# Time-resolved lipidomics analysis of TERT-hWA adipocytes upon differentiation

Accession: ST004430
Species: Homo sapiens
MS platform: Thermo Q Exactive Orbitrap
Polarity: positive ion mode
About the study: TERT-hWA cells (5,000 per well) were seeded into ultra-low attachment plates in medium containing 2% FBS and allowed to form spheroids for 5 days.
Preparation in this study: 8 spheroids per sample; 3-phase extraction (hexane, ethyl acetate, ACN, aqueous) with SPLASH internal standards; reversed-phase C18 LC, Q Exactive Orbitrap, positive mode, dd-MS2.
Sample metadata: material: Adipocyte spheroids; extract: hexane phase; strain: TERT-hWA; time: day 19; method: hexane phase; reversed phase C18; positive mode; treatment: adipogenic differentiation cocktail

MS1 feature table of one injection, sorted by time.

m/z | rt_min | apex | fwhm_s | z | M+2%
322.2956 | 8.78 | 2.1e4 | 35 | - | -
601.4723 | 8.78 | 2.1e4 | 32 | - | -
422.3427 | 8.82 | 2.0e5 | 11 | 1 | -
489.3951 | 8.82 | 3.8e4 | 35 | - | -
414.8686 | 8.82 | 2.1e4 | 19 | - | -
499.2899 | 8.87 | 5.0e4 | 16 | - | -
567.8928 | 8.87 | 2.6e4 | 25 | - | -
284.2224 | 8.87 | 2.6e4 | 54 | - | -
494.3344 | 8.87 | 2.4e4 | 11 | - | -
544.8941 | 8.87 | 2.3e4 | 27 | - | -
528.7717 | 8.87 | 2.3e4 | 33 | - | -
304.2124 | 8.92 | 2.4e4 | 22 | - | -
482.2884 | 8.96 | 3.7e4 | 167 | - | -
316.2486 | 8.96 | 2.8e4 | 172 | - | -
293.2098 | 9.01 | 2.2e4 | 27 | - | -
924.2717 | 9.05 | 2.9e5 | 11 | 1 | 89
691.4859 | 9.05 | 3.5e4 | 11 | - | -
362.2168 | 9.05 | 3.2e4 | 99 | - | -
259.1234 | 9.05 | 2.2e4 | 30 | - | -
652.4501 | 9.10 | 2.2e5 | 14 | 1 | -
624.4186 | 9.10 | 1.1e5 | 14 | - | -
607.3921 | 9.10 | 1.1e5 | 11 | - | -
629.3732 | 9.10 | 8.8e4 | 14 | - | -
269.0746 | 9.10 | 5.1e4 | 457 | - | -
708.5135 | 9.10 | 3.5e4 | 11 | - | -
699.7973 | 9.10 | 2.7e4 | 116 | - | -
271.0331 | 9.14 | 7.4e4 | 188 | - | -
713.4576 | 9.14 | 5.8e4 | 40 | 1 | -
283.9734 | 9.14 | 2.7e4 | 62 | - | -
326.2689 | 9.14 | 2.3e4 | 62 | - | -
586.4415 | 9.19 | 1.3e5 | 11 | - | -
631.4969 | 9.19 | 1.2e5 | 13 | - | -
504.4996 | 9.19 | 7.3e4 | 19 | - | -
348.3475 | 9.19 | 3.1e4 | 153 | - | -
368.2649 | 9.19 | 2.7e4 | 70 | - | -
460.7838 | 9.19 | 2.3e4 | 38 | - | -
533.4186 | 9.23 | 1.1e5 | 16 | - | -
548.4686 | 9.23 | 3.8e4 | 32 | - | -
406.3293 | 9.23 | 3.2e4 | 180 | - | -
283.2261 | 9.23 | 3.2e4 | 89 | - | -
269.1749 | 9.23 | 3.0e4 | 132 | - | -
452.3372 | 9.23 | 2.5e4 | 27 | - | -
361.8562 | 9.23 | 2.3e4 | 30 | - | -
575.4083 | 9.28 | 1.8e5 | 11 | - | -
272.1495 | 9.28 | 4.4e4 | 281 | - | -
525.3928 | 9.28 | 3.9e4 | 32 | - | -
305.2525 | 9.28 | 3.0e4 | 142 | - | -
313.2360 | 9.28 | 2.2e4 | 49 | - | -
592.4583 | 9.32 | 2.9e5 | 13 | 1 | -
647.4233 | 9.32 | 2.9e5 | 11 | 1 | -
760.2019 | 9.32 | 2.7e5 | 13 | 1 | 57
544.4582 | 9.32 | 1.9e5 | 19 | 1 | -
549.4136 | 9.32 | 1.7e5 | 19 | 1 | -
710.4918 | 9.32 | 1.5e5 | 11 | 1 | -
715.4463 | 9.32 | 1.2e5 | 11 | - | -
572.4891 | 9.32 | 1.2e5 | 16 | 1 | -
585.3561 | 9.32 | 1.2e5 | 11 | - | -
588.4062 | 9.32 | 1.2e5 | 11 | - | -
609.3352 | 9.32 | 1.1e5 | 11 | - | -
593.3609 | 9.32 | 9.3e4 | 11 | - | -
565.3876 | 9.32 | 6.3e4 | 13 | - | -
503.4104 | 9.32 | 3.6e4 | 32 | - | -
436.4002 | 9.32 | 2.7e4 | 70 | - | -
640.5886 | 9.37 | 5.1e4 | 21 | - | -
352.1032 | 9.37 | 3.0e4 | 143 | - | -
283.1512 | 9.46 | 3.1e4 | 116 | - | -
398.8896 | 9.46 | 2.5e4 | 19 | - | -
362.7594 | 9.46 | 2.3e4 | 37 | - | -
366.2642 | 9.50 | 2.5e4 | 70 | - | -
331.2232 | 9.55 | 4.0e4 | 289 | - | -
372.8823 | 9.55 | 2.7e4 | 45 | - | -
360.8511 | 9.55 | 2.4e4 | 16 | - | -
336.1290 | 9.63 | 6.4e4 | 191 | - | -
433.3656 | 9.63 | 5.4e4 | 40 | - | -
303.2898 | 9.63 | 2.9e4 | 137 | - | -
351.0997 | 9.68 | 1.3e5 | 287 | - | -
422.3851 | 9.68 | 2.7e4 | 16 | - | -
575.4297 | 9.72 | 3.4e4 | 16 | - | -
319.2847 | 9.72 | 3.0e4 | 43 | - | -
295.1519 | 9.72 | 2.5e4 | 27 | - | -
521.3823 | 9.72 | 2.3e4 | 24 | - | -
544.8943 | 9.72 | 2.2e4 | 24 | - | -
565.3536 | 9.72 | 2.2e4 | 16 | - | -
322.2955 | 9.72 | 2.0e4 | 13 | - | -
255.0590 | 9.77 | 2.4e5 | 289 | - | -
539.4082 | 9.77 | 1.8e5 | 37 | 1 | -
317.1153 | 9.77 | 9.6e4 | 191 | - | -
555.3822 | 9.77 | 5.3e4 | 35 | - | -
267.1207 | 9.77 | 3.1e4 | 167 | - | -
310.2010 | 9.77 | 2.8e4 | 13 | - | -
281.1654 | 9.77 | 2.8e4 | 132 | - | -
283.1903 | 9.77 | 2.6e4 | 59 | - | -
808.7538 | 9.77 | 2.2e4 | 13 | - | -
517.4264 | 9.81 | 1.5e5 | 37 | 1 | -
385.3472 | 9.81 | 5.6e4 | 11 | - | -
648.4268 | 9.81 | 3.3e4 | 19 | - | -
964.7863 | 9.81 | 2.7e4 | 48 | - | -
266.1392 | 9.81 | 2.3e4 | 24 | - | -
257.0999 | 9.85 | 3.1e4 | 279 | - | -
820.7783 | 9.85 | 2.8e4 | 97 | - | -
640.8346 | 9.85 | 2.6e4 | 32 | - | -
293.2100 | 9.85 | 2.5e4 | 27 | - | -
565.8192 | 9.85 | 2.3e4 | 11 | - | -
350.2178 | 9.85 | 2.3e4 | 32 | - | -
562.4842 | 9.90 | 1.4e5 | 37 | 1 | -
287.1547 | 9.90 | 2.8e4 | 94 | - | -
480.1584 | 9.90 | 2.6e4 | 35 | - | -
492.8854 | 9.90 | 2.5e4 | 51 | - | -
692.4816 | 9.94 | 1.1e5 | 13 | 1 | -
596.4898 | 9.94 | 8.5e4 | 19 | - | -
601.4444 | 9.94 | 6.5e4 | 22 | - | -
460.4733 | 9.94 | 6.0e4 | 21 | - | -
698.5942 | 9.94 | 2.9e4 | 30 | - | -
444.4054 | 9.94 | 2.5e4 | 30 | - | -
447.3804 | 9.94 | 2.5e4 | 16 | - | -
845.8002 | 9.94 | 2.3e4 | 24 | - | -
514.3089 | 9.99 | 2.4e5 | 13 | 1 | -
647.4236 | 9.99 | 7.2e4 | 21 | - | -
664.4500 | 9.99 | 4.9e4 | 11 | - | -
624.5209 | 9.99 | 4.5e4 | 24 | - | -
674.7751 | 9.99 | 3.5e4 | 281 | - | -
335.2213 | 9.99 | 3.3e4 | 257 | - | -
313.2357 | 9.99 | 2.8e4 | 64 | - | -
302.2330 | 9.99 | 2.6e4 | 24 | - | -
999.2916 | 10.03 | 2.0e5 | 11 | 1 | 57
998.2908 | 10.03 | 2.0e5 | 11 | - | -
294.2282 | 10.03 | 2.0e4 | 22 | - | -
542.5152 | 10.08 | 3.6e4 | 35 | - | -
294.2643 | 10.08 | 2.6e4 | 61 | - | -
507.8597 | 10.08 | 2.4e4 | 48 | - | -
886.7696 | 10.12 | 3.7e4 | 132 | - | -
808.5528 | 10.12 | 3.5e4 | 11 | - | -
703.5478 | 10.12 | 3.3e4 | 32 | - | -
278.2695 | 10.12 | 2.8e4 | 113 | - | -
563.3707 | 10.12 | 2.7e4 | 40 | - | -
282.1917 | 10.12 | 2.4e4 | 16 | - | -
519.4396 | 10.17 | 4.9e4 | 43 | 1 | -
293.1733 | 10.17 | 3.6e4 | 172 | - | -
346.0099 | 10.17 | 3.4e4 | 121 | - | -
282.8352 | 10.17 | 2.9e4 | 16 | - | -
300.1810 | 10.17 | 2.6e4 | 27 | - | -
398.8900 | 10.17 | 2.5e4 | 32 | - | -
452.3374 | 10.17 | 2.4e4 | 29 | - | -
408.3325 | 10.17 | 2.2e4 | 16 | - | -
554.5631 | 10.21 | 2.3e5 | 16 | 1 | -
531.4869 | 10.21 | 2.1e5 | 16 | 1 | -
616.4373 | 10.21 | 1.2e5 | 11 | - | -
569.3992 | 10.21 | 6.6e4 | 37 | - | -
311.1471 | 10.21 | 3.0e4 | 132 | - | -
610.6262 | 10.21 | 2.9e4 | 13 | - | -
400.2339 | 10.21 | 2.8e4 | 24 | - | -
484.8017 | 10.21 | 2.6e4 | 16 | - | -
253.1424 | 10.21 | 2.5e4 | 108 | - | -
325.1993 | 10.21 | 2.3e4 | 19 | - | -
335.1256 | 10.26 | 2.9e5 | 322 | - | -
571.3791 | 10.26 | 1.8e5 | 11 | 1 | -
470.8125 | 10.26 | 6.0e4 | 593 | - | -
436.8578 | 10.26 | 3.3e4 | 140 | - | -
385.2353 | 10.26 | 3.0e4 | 156 | - | -
489.8767 | 10.26 | 2.7e4 | 70 | - | -
322.2956 | 10.26 | 2.7e4 | 21 | - | -
553.4238 | 10.30 | 3.0e5 | 35 | 1 | 9
576.4998 | 10.30 | 2.3e5 | 35 | 1 | -
658.5203 | 10.30 | 2.2e5 | 11 | 1 | -
414.3132 | 10.30 | 3.7e4 | 148 | - | -
514.4842 | 10.30 | 3.7e4 | 32 | - | -
352.2485 | 10.30 | 3.2e4 | 59 | - | -
490.4266 | 10.35 | 1.0e5 | 16 | 1 | -
630.4890 | 10.35 | 8.9e4 | 11 | - | -
736.6095 | 10.35 | 5.5e4 | 19 | - | -
299.1470 | 10.35 | 3.9e4 | 180 | - | -
269.1364 | 10.35 | 3.8e4 | 188 | - | -
631.8097 | 10.35 | 3.1e4 | 188 | - | -
329.1577 | 10.35 | 2.8e4 | 64 | - | -
567.8924 | 10.35 | 2.8e4 | 59 | - | -
383.2045 | 10.39 | 2.2e5 | 319 | 1 | -
497.3976 | 10.39 | 1.4e5 | 13 | 1 | -
492.4424 | 10.39 | 1.1e5 | 13 | - | -
518.4579 | 10.39 | 8.7e4 | 16 | - | -
696.5783 | 10.39 | 8.6e4 | 11 | - | -
701.5338 | 10.39 | 6.6e4 | 11 | - | -
702.5366 | 10.39 | 6.1e4 | 149 | - | -
740.7659 | 10.39 | 3.4e4 | 273 | - | -
317.3053 | 10.39 | 2.2e4 | 16 | - | -
834.2207 | 10.44 | 1.8e5 | 16 | 1 | 62
637.4822 | 10.44 | 9.7e4 | 11 | - | -
309.2040 | 10.44 | 6.0e4 | 185 | - | -
348.9905 | 10.44 | 4.3e4 | 153 | - | -
350.9875 | 10.44 | 3.9e4 | 177 | - | -
349.0605 | 10.44 | 3.0e4 | 161 | - | -
280.1755 | 10.44 | 3.0e4 | 188 | - | -
533.4545 | 10.48 | 7.6e4 | 21 | - | -
428.1994 | 10.48 | 4.1e4 | 314 | - | -
380.2801 | 10.48 | 3.7e4 | 172 | - | -
560.4234 | 10.48 | 3.6e4 | 56 | - | -
577.4239 | 10.52 | 2.0e5 | 16 | - | -
774.2525 | 10.52 | 1.7e5 | 11 | - | -
311.2574 | 10.52 | 1.6e5 | 13 | - | -
528.4992 | 10.52 | 6.1e4 | 62 | - | -
655.4532 | 10.52 | 5.5e4 | 11 | - | -
